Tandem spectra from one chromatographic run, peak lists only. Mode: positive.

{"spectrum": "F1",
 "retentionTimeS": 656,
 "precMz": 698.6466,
 "mz": [680.6220,662.6155,698.6426,680.5972,282.2780,644.5955,663.5823,264.2654,384.3309,353.3329,538.4617,423.3636,422.3674,681.5768,300.2975,662.5941,662.6471,644.6191],
 "intensity": [999,964,726,584,582,440,391,270,113,109,101,89,89,75,75,74,74,73]}

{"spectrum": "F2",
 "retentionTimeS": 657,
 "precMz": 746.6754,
 "mz": [665.5953,701.6180,384.3264,401.3536,683.6013,707.6055,746.6780,355.2970],
 "intensity": [999,601,366,333,219,135,102,49]}

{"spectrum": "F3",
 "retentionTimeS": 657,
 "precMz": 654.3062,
 "mz": [654.3074,163.0786,133.0670,171.0824,107.0505,189.0857,121.0605,147.0778,411.3645,601.5201,325.1568,321.1527,289.1261,91.0563,60.0857,119.0505,369.1696,105.0718],
 "intensity": [999,193,143,140,83,83,70,65,55,49,48,48,46,42,42,40,39,38]}

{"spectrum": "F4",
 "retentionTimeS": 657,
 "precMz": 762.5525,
 "mz": [762.5532,724.5973,703.6254,100.1130,667.5931,666.6064,663.4490,384.3251,685.6127,667.6198,607.3873,745.3439,717.6033,402.3628,385.3337,401.3495,663.6317,551.3193],
 "intensity": [999,946,340,234,224,198,187,138,130,123,112,108,94,92,89,83,80,78]}

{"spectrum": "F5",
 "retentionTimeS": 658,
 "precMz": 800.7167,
 "mz": [665.6033,701.6152,800.7162,384.3281,401.3400,523.4738,683.6248,665.5667,523.5064,136.1119,401.3624,683.5931,523.4353,523.4527],
 "intensity": [999,686,438,341,233,221,183,170,89,81,78,61,53,53]}

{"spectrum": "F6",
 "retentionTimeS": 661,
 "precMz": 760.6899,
 "mz": [665.5963,701.6174,401.3535,384.3264,683.6098,760.6887,666.5938],
 "intensity": [999,485,311,275,228,102,45]}

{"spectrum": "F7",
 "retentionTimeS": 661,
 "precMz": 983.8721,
 "mz": [983.8746,665.5971,401.3520,965.8542,384.3243,683.5997,947.8611],
 "intensity": [999,850,246,222,152,149,71]}

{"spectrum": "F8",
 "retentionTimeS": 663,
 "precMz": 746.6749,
 "mz": [665.5959,701.6181,384.3272,723.6029,549.4888,401.3539,683.6071,285.2436,339.2906,746.6718],
 "intensity": [999,523,362,341,304,290,244,175,161,80]}

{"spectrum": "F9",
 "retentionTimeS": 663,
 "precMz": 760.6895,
 "mz": [665.5973,701.6185,384.3262,401.3512,683.6100,760.6818,355.2980],
 "intensity": [999,569,447,357,233,150,49]}

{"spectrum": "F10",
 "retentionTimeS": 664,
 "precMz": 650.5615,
 "mz": [388.3533,591.4932,591.4631,304.2641,615.5336,346.3081,381.2882,346.3307,571.5146,515.2004,304.2493],
 "intensity": [999,847,480,394,281,263,147,105,90,86,66]}

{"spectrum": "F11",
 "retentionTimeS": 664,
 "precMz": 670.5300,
 "mz": [591.4871,388.3549,304.2638,346.3176,80.0504,387.3417,381.2930,589.6217],
 "intensity": [999,510,189,180,92,62,53,43]}

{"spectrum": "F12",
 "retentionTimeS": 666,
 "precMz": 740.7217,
 "mz": [645.6230,681.6329,681.6560,381.3863,663.6319,663.6554,136.0605,646.6166,663.6078,740.7266,646.6514],
 "intensity": [999,486,322,276,172,167,105,56,51,43,40]}

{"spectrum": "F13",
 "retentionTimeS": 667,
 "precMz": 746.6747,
 "mz": [665.5965,701.6185,384.3269,401.3531,723.5992,683.6119,746.6793],
 "intensity": [999,570,349,328,322,182,95]}

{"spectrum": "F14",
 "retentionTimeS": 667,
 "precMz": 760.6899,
 "mz": [665.5967,701.6190,384.3250,401.3512,683.6022,760.6796,355.2977],
 "intensity": [999,421,377,364,172,131,54]}

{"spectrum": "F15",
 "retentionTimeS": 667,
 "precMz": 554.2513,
 "mz": [264.2683,536.4985,518.4888,252.2678,506.4900,282.2795,80.0504],
 "intensity": [999,568,329,200,145,132,107]}

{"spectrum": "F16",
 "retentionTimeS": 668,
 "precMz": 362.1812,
 "mz": [345.1506,173.0812,155.0697,345.1741,83.0499,127.0765,111.0390,101.0581,217.1126,80.0469,111.0504],
 "intensity": [999,657,426,294,204,164,153,133,97,71,56]}

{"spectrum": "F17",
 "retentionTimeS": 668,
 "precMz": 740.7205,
 "mz": [645.6292,681.6452,384.3250,663.6820,381.3878,665.5872,663.6207,364.3601,663.6473,381.3697,665.6152,355.3044,401.3574,367.3036,100.1142,143.0877,664.6293,401.3390],
 "intensity": [999,910,668,226,199,182,145,135,118,118,97,94,91,64,60,45,43,43]}

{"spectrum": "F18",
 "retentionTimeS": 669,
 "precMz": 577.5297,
 "mz": [559.5193,541.5132,333.2914,541.4933,276.2733,123.0528,559.4810],
 "intensity": [999,321,179,125,67,50,42]}

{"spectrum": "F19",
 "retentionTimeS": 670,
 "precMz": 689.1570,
 "mz": [689.1666,432.0895,431.0824,344.0200,342.0135,357.0580,359.0724,328.9816,223.0866,358.0782,343.0080,147.0720,434.1028,164.0882,343.0268,433.0904,222.0669,387.3478],
 "intensity": [999,120,115,95,90,84,67,65,60,50,49,43,37,34,33,28,27,26]}

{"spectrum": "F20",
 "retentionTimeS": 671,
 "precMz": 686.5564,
 "mz": [668.6149,387.3432,386.3420,669.6188,404.3727,384.3246,402.3539,385.3337,403.3710,431.0822,401.3545,341.0196,105.0698,430.0865,343.0140,429.0884,432.0789],
 "intensity": [999,277,264,123,122,115,114,109,100,74,72,63,52,49,48,44,42]}

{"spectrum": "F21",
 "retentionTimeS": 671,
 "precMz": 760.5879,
 "mz": [665.5957,701.6153,384.3266,401.3543,683.6013,760.5902,563.5026,184.0739],
 "intensity": [999,622,336,304,216,131,56,53]}

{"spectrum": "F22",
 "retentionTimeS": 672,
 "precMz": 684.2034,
 "mz": [684.1978,341.0191,429.0898,355.0713,221.0836,207.0312,281.0512,400.9837,147.0662,266.9997,73.0478,666.5943,295.1026,324.9908,474.9948],
 "intensity": [999,754,680,327,220,124,114,110,92,71,70,52,43,39,34]}

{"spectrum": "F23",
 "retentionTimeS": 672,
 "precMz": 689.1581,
 "mz": [689.1575,341.0236,221.0885,433.0977,355.0696,345.0179,343.0156,207.0323,342.0192,346.0213,73.0504,344.0125,357.0695,434.0880,432.0710,223.0854,670.6260,284.0418],
 "intensity": [999,185,129,109,103,97,88,69,67,64,51,46,43,43,43,41,35,31]}

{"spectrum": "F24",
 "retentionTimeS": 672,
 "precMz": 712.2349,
 "mz": [712.2382,694.5765,649.6315,681.6643,613.5279,383.3685,46.0684,695.6229,689.6307,677.5734,645.6198,569.4525,384.4160,83.0868],
 "intensity": [999,448,303,222,168,100,92,90,89,89,86,81,67,62]}

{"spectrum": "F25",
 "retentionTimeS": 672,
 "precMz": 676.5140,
 "mz": [676.5125,641.5762,136.0622,641.6020,659.6197,659.4399,535.5209,377.3236,641.4294,359.3118,385.3318,359.3316,661.5837,659.4637,283.2556],
 "intensity": [999,287,234,96,68,58,35,29,29,29,22,22,19,19,19]}

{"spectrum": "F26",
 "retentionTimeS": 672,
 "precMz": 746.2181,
 "mz": [665.5961,701.6135,384.3254,401.3513,683.5947,355.2979],
 "intensity": [999,472,383,301,207,42]}

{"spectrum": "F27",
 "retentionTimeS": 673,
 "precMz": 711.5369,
 "mz": [711.5336,648.6450,666.6516,384.4093,647.6348,693.6492,381.3916,666.6799,693.5988,309.2330,638.6414,637.6281,383.4058],
 "intensity": [999,463,181,55,38,37,34,33,31,23,22,22,21]}

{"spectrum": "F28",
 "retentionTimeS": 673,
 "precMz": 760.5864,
 "mz": [665.5947,701.6179,384.3261,401.3536,683.6058,760.5810,184.0730],
 "intensity": [999,578,374,286,229,184,79]}

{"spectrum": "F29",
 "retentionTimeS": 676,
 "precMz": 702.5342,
 "mz": [666.5983,667.6124,385.3299,384.3263,402.3561,386.3420,401.3531,684.6083,685.6227,403.3690,355.2989],
 "intensity": [999,551,317,278,264,226,213,198,184,99,43]}

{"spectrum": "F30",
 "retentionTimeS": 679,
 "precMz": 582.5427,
 "mz": [564.5281,582.5350,306.3152,546.5234,536.5483],
 "intensity": [999,406,125,93,44]}

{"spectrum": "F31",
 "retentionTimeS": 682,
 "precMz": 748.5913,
 "mz": [667.6044,703.6231,385.3293,685.6187,666.6032,748.5931,386.3348,551.5027,384.3282,403.3553,402.3524,702.6074,401.3573,669.6238,576.5023,327.2861,695.6214],
 "intensity": [999,612,189,177,139,127,122,119,104,95,94,80,75,52,44,41,41]}

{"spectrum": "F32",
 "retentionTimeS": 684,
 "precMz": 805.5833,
 "mz": [666.6006,283.0191,759.5228,523.3245,102.1263],
 "intensity": [999,814,400,332,244]}

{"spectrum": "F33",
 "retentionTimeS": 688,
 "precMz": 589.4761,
 "mz": [589.4689,308.2997,307.3087,573.2891,291.2361,572.3848],
 "intensity": [999,50,45,31,22,15]}

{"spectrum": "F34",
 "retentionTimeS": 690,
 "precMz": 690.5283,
 "mz": [150.0777,605.5404,355.3005,327.2704,118.1209,381.3520,136.0631],
 "intensity": [999,173,133,96,77,69,41]}

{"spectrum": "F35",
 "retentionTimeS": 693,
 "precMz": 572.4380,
 "mz": [253.2532,89.0600,133.0836,555.4217,229.2063,221.1441,85.1071,80.0493,80.0558,141.1679,537.5018,133.0886,87.0458,285.2422,177.1145,45.0393],
 "intensity": [999,886,543,493,317,311,290,281,281,249,243,241,195,177,139,70]}

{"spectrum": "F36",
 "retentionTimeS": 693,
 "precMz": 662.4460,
 "mz": [662.4448,644.4908,278.2862,645.5291,396.1878,367.3047,627.5781,363.2864],
 "intensity": [999,328,239,110,86,82,72,55]}

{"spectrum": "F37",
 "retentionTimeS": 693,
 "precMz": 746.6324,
 "mz": [665.5949,701.6180,384.3260,401.3517,683.6038],
 "intensity": [999,525,368,318,221]}

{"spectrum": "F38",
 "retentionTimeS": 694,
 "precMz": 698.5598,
 "mz": [619.5153,416.3887,662.6103,680.6044,332.2962,374.3381,618.5340,663.5862,80.0524,398.3820,509.4882],
 "intensity": [999,543,295,269,176,135,83,77,51,46,45]}

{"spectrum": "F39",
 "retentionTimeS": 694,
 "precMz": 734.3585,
 "mz": [681.5854,717.3358,734.3610,663.5782,717.6020,717.6339,699.5956,384.3217,372.3246,703.6339,401.3563,667.5865,173.0835,345.1563,663.6013,195.0378,385.3237,667.6229],
 "intensity": [999,662,557,541,400,388,346,311,225,223,215,193,190,182,180,150,147,133]}

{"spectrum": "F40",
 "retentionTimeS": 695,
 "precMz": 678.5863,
 "mz": [151.0627,619.5146,416.3896,549.4892,374.3383,678.5805,152.0653,566.5622,661.4448,332.2976,291.2360,247.2083,660.6636,537.5005,661.4753,660.5938,381.2968,177.1124],
 "intensity": [999,560,527,497,248,207,185,126,125,113,105,104,102,92,85,85,65,56]}

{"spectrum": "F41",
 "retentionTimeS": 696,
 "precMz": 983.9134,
 "mz": [665.5967,965.8578,401.3532,384.3234,683.6070,947.8359],
 "intensity": [999,262,247,245,129,44]}

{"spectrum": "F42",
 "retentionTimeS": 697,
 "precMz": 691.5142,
 "mz": [691.5089,151.0610],
 "intensity": [999,956]}

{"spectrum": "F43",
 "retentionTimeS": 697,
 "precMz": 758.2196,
 "mz": [758.2202,281.0512,503.1076,341.0176,429.0871,355.0718,221.0842,415.0363,147.0656,266.9997,207.0340,326.9674,73.0483,295.1007,475.0115],
 "intensity": [999,551,270,247,230,147,123,120,73,59,55,53,25,25,23]}

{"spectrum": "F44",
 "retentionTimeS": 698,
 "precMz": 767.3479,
 "mz": [767.3499,395.1783,395.1957,709.6222,578.5089,750.5151,648.6356,648.6716,595.2820,195.0355,709.6021,707.5991,666.6937,578.4902,507.4826,102.1305,694.7044,646.6083],
 "intensity": [999,114,48,43,39,29,27,27,26,22,21,21,21,19,18,16,14,14]}

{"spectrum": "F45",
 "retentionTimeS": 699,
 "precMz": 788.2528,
 "mz": [591.5308,788.2525,327.2902,703.6362,339.2877,401.3536,384.3210,687.6373,618.5495,693.6210,609.5460,701.6084,720.6265,753.5981,729.6432,711.6520,693.6500,591.5760],
 "intensity": [999,571,465,457,380,187,127,119,112,112,91,90,68,62,61,60,60,55]}

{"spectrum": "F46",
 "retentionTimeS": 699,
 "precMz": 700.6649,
 "mz": [665.5967,384.3264,401.3529,683.6057,682.6288,355.2999,664.5901],
 "intensity": [999,390,321,225,52,41,40]}

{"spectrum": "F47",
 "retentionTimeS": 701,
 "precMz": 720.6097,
 "mz": [667.6000,720.6066,703.6176,685.6170,385.3282,402.3516,386.3325,384.3297,403.3566,401.3477,579.5385],
 "intensity": [999,682,513,210,180,150,116,86,74,63,50]}

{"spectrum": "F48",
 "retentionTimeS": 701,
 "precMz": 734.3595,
 "mz": [717.3250,717.6146,681.5764,734.3704,681.6081,663.5770,717.6420,667.6152,579.5100,579.5381,399.3288,345.1591,173.0821,494.3393,402.3553,384.3239,537.5139,400.3307],
 "intensity": [999,762,589,545,384,354,329,304,272,260,245,219,207,196,177,164,159,157]}

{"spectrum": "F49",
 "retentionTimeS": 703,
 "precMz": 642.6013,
 "mz": [642.5931,624.5856,312.3244,563.4557,624.4681,588.5719,330.3041,563.4427,294.3192,360.3252,606.5878,276.2315,381.2881,359.3183,109.1005,318.2696,295.2618,624.5556],
 "intensity": [999,691,291,162,161,156,139,134,131,122,119,100,63,61,50,43,41,40]}

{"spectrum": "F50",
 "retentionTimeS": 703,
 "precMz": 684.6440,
 "mz": [667.6091,386.3414,666.5968,384.3249,648.6332,401.3556,403.3689,684.6465,385.3259,402.3607,430.0878,342.0269,355.2970,341.0195,383.3943],
 "intensity": [999,448,360,358,233,208,144,122,105,77,74,61,51,49,45]}

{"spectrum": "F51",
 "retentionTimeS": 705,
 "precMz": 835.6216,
 "mz": [195.0355,835.6185,690.5321,723.5831,575.5206,116.9674,164.0955,575.4858,721.4692,690.5515,690.4965,690.6005],
 "intensity": [999,800,202,186,92,87,79,74,62,61,40,40]}

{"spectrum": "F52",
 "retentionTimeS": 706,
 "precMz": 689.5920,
 "mz": [689.5968,672.6483,164.0932,644.6162,640.5964,671.6102,386.3520,672.6133,654.5842,653.6160,389.3473,385.3236,390.3552,388.3624,671.6779,643.6366,386.3398,644.5945],
 "intensity": [999,69,62,60,49,48,28,27,23,18,17,17,14,14,14,13,7,7]}

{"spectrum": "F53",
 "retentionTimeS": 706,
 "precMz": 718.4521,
 "mz": [665.5944,701.6149,384.3242,401.3518,683.6046,355.2997],
 "intensity": [999,462,375,316,241,44]}

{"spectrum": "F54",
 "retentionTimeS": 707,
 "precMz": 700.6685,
 "mz": [665.5934,641.5967,700.6630,386.3419,384.3259,401.3495,358.3090,683.6073,403.3650,375.3386,105.0711,664.5988,367.3050,689.5922,664.5702],
 "intensity": [999,816,577,502,398,356,343,288,214,188,82,77,60,58,40]}

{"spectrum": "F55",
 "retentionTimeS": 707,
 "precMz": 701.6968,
 "mz": [665.5974,384.3278,401.3537,683.6101,355.3013,666.6022,642.5999],
 "intensity": [999,461,366,213,67,57,40]}

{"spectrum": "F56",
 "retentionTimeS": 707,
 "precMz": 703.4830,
 "mz": [667.6039,668.6171,386.3379,686.6226,402.3538,685.6091,385.3303,384.3266,387.3434,403.3625,401.3522,404.3735,640.5794,665.5926,105.0710,356.3006,703.4739],
 "intensity": [999,863,396,328,311,272,236,217,204,194,160,104,60,59,52,49,41]}

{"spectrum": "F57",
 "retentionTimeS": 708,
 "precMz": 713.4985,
 "mz": [695.6475,466.4597,663.5798,414.3708,668.6176,484.4799,384.3239,401.3539,431.3921,387.3506,385.3303,386.3358,386.3474,650.6359,713.4913,105.0711,682.6437,668.6562],
 "intensity": [999,542,490,320,310,238,227,204,191,150,134,126,126,82,64,59,52,47]}

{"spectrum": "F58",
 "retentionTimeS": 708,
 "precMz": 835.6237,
 "mz": [195.0364,835.6255,116.9713,575.5095,723.6055,384.3298],
 "intensity": [999,707,101,80,80,44]}

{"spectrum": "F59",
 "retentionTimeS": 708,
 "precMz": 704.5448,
 "mz": [669.6163,668.6081,687.6279,386.3371,387.3427,385.3261,403.3614,388.3446,404.3646,164.0931,401.3518,686.6232,402.3578,384.3185,575.4969,668.6528,645.6509,405.3737],
 "intensity": [999,459,343,292,236,180,177,124,105,93,92,90,72,71,63,61,55,49]}

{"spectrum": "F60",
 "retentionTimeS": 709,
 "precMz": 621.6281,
 "mz": [621.6215,355.3658,383.3953,100.1118,338.3393,366.3839,603.4895,366.3591,353.2599],
 "intensity": [999,301,287,73,69,55,39,23,23]}

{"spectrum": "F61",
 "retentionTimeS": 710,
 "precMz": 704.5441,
 "mz": [704.5458,669.6149,668.6026,164.0936,687.6307,386.3383,387.3419,403.3605,385.3268,388.3501,402.3524,686.6102,384.3246,575.4998,641.5823,686.6472,659.5840,666.5771],
 "intensity": [999,162,152,136,74,47,46,36,31,26,22,20,19,14,14,13,13,11]}

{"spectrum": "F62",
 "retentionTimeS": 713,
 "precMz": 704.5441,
 "mz": [704.5475,669.6148,164.0940,668.6089,386.3363,385.3273,687.6196,387.3483,403.3616,402.3598,388.3494,404.3648,686.6168,356.3057,687.6425,667.6083,641.5835,384.3295],
 "intensity": [999,180,134,121,52,41,40,39,29,27,24,17,14,12,11,11,9,8]}

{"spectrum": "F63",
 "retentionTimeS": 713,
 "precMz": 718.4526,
 "mz": [665.5951,701.6165,384.3260,401.3521,683.6053,506.4556,638.4931],
 "intensity": [999,468,377,322,217,66,46]}

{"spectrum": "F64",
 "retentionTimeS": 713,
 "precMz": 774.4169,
 "mz": [665.5950,701.6125,384.3263,401.3516,683.6000,693.6252,74.0978,412.3579,729.6531,711.6397,594.5947,774.4283,667.6179,384.3081,355.2986,689.5839,612.5919,667.5934],
 "intensity": [999,501,347,261,261,256,254,125,103,101,93,92,74,69,67,62,59,55]}

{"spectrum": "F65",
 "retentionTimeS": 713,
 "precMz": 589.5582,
 "mz": [573.2746,571.5773,572.5317,572.5435,308.3087,288.1996,325.3273,573.3820],
 "intensity": [999,998,624,374,366,354,188,125]}

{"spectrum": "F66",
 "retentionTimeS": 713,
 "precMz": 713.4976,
 "mz": [466.4615,695.6410,484.4674,414.3721,668.6125,384.3218,580.4913,385.3238,401.3445,668.6376,668.5902,387.3466,386.3280,403.3685,402.3532,668.6700,105.0717,122.0987],
 "intensity": [999,893,629,434,367,321,264,188,186,170,169,162,118,99,88,71,70,67]}

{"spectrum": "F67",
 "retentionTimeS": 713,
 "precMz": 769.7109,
 "mz": [751.7035,384.3152,470.4400,769.7067,710.6842,487.4685,646.6335,470.4178,701.6199,487.4474,674.6568,665.5891,401.3607,384.3462,102.1301,382.3813],
 "intensity": [999,290,184,176,141,140,135,115,112,93,82,82,64,62,43,41]}

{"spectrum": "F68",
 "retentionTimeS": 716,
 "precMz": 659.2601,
 "mz": [642.5971,659.2622,359.3141,386.3404,404.3781,403.3637,387.3576,105.0714,387.3382,641.5938,358.3052,385.3232,376.3305,375.3360,117.0702,384.3396,358.3234,133.0867],
 "intensity": [999,570,422,341,199,198,194,183,171,157,152,97,96,72,54,49,47,43]}

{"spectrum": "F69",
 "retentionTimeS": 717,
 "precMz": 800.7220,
 "mz": [665.5916,701.6145,800.7222,401.3542,683.6095,384.3249,783.7106,100.1134,702.6183,665.6465],
 "intensity": [999,567,430,316,228,210,120,66,48,44]}

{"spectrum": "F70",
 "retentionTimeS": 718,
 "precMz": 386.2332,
 "mz": [105.0716,74.0996,86.0957,87.0438],
 "intensity": [999,629,452,227]}

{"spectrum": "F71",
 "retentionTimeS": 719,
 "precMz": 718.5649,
 "mz": [665.5976,701.6157,384.3289,401.3531,683.6060,718.5705],
 "intensity": [999,454,343,279,212,53]}

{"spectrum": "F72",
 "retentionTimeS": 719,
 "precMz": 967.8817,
 "mz": [384.3249,665.5903,967.8678,401.3530,949.8409,355.2957,667.6130,667.5797,665.6412,386.3431,131.0843,683.6368,667.6382,666.5804,949.8719,403.3497],
 "intensity": [999,948,940,297,240,210,200,184,79,67,54,53,52,52,42,41]}

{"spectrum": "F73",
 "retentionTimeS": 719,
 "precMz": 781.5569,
 "mz": [723.5955,781.5633,723.5567,721.2983,682.6448,646.6217,723.6541,682.6835,100.1124],
 "intensity": [999,333,160,120,117,114,80,78,75]}

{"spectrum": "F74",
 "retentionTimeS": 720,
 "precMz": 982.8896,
 "mz": [665.5945,965.8882,947.8599,965.8203,982.8915,384.3361,401.3463,965.8618,964.8802,384.3124,401.3697],
 "intensity": [999,393,276,255,187,161,120,93,93,51,45]}

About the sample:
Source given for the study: unidentified soil organisms
Mass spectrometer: TripleTOF 5600
Run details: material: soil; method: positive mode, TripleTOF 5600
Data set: Nitrogen deposition soil samples
Keywords: untargeted soil metabolomics
